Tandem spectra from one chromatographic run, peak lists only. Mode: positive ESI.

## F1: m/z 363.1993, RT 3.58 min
m/e;I
363.1998;100
362.2406;10

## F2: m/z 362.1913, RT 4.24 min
m/e;I
362.1929;100
361.2169;53

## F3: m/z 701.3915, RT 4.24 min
m/e;I
701.3924;100

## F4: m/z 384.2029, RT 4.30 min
m/e;I
384.2039;100
383.3169;9

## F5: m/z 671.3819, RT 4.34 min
m/e;I
671.3812;100

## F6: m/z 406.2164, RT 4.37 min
m/e;I
406.2163;100
405.2463;21

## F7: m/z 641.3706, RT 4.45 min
m/e;I
641.3728;100

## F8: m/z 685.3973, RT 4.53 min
m/e;I
685.3975;100

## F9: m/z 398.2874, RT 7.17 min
m/e;I
398.2872;100
173.0787;5

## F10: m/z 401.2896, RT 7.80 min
m/e;I
401.2894;100
296.2954;29
297.2985;8
298.3014;1
281.2474;1
399.1783;1

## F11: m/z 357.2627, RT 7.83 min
m/e;I
357.2617;100
296.2942;16
297.2983;4
282.2804;1
298.3016;1
269.2502;1

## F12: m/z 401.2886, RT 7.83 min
m/e;I
401.2875;100
296.2950;48
297.2979;10
399.1787;4
281.2449;2
298.3001;1

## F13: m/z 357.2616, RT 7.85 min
m/e;I
357.2613;100
296.2949;64
269.2464;15
297.2975;15
298.2965;3
270.2523;2

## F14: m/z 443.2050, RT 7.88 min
m/e;I
443.2045;100
142.9401;20
363.2482;6
419.1768;5
195.0631;4
370.1932;3

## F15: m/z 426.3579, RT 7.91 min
m/e;I
307.2617;100
308.2668;16
426.3583;16
109.1018;5
309.2703;5
161.1317;4

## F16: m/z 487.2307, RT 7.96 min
m/e;I
487.2299;100
419.1753;27
142.9377;20
383.1550;13
401.1644;11
420.1749;10
365.1486;9
438.1871;5
407.2743;5
437.1863;5
367.2778;5
384.1599;5

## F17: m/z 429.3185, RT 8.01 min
m/e;I
429.3182;100
323.3108;14
308.2629;8
307.2663;8
324.3160;7
427.3025;6
322.3112;5

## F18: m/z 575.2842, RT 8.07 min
m/e;I
575.2834;100
455.3298;14
142.9391;7
495.3233;6
456.3354;6

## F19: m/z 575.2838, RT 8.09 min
m/e;I
575.2830;100
455.3370;12
456.3396;5

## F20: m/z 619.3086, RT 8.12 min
m/e;I
619.3105;100
499.3647;10
596.1125;4

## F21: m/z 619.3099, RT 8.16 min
m/e;I
619.3102;100
499.3592;7
500.3697;3

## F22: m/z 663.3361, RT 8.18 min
m/e;I
663.3358;100
543.3891;5
544.3884;2

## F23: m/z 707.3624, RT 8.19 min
m/e;I
707.3604;100
587.4131;5

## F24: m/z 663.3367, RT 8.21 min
m/e;I
663.3355;100
543.3857;6
544.3930;2
583.3816;2

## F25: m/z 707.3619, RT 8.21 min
m/e;I
707.3611;100
606.4329;6
587.4095;4
607.4190;3

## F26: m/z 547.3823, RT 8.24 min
m/e;I
547.3791;100

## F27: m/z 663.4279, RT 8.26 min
m/e;I
663.4288;100
663.3343;23

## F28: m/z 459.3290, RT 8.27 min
m/e;I
459.3284;100

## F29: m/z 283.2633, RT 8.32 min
m/e;I
283.2612;100
151.0223;25

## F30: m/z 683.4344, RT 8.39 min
m/e;I
683.4329;100
683.3248;2

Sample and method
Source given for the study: Homo sapiens
Acquired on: maXis
Health: no asthma
Material: child mattress dust
Data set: Mattress Dust
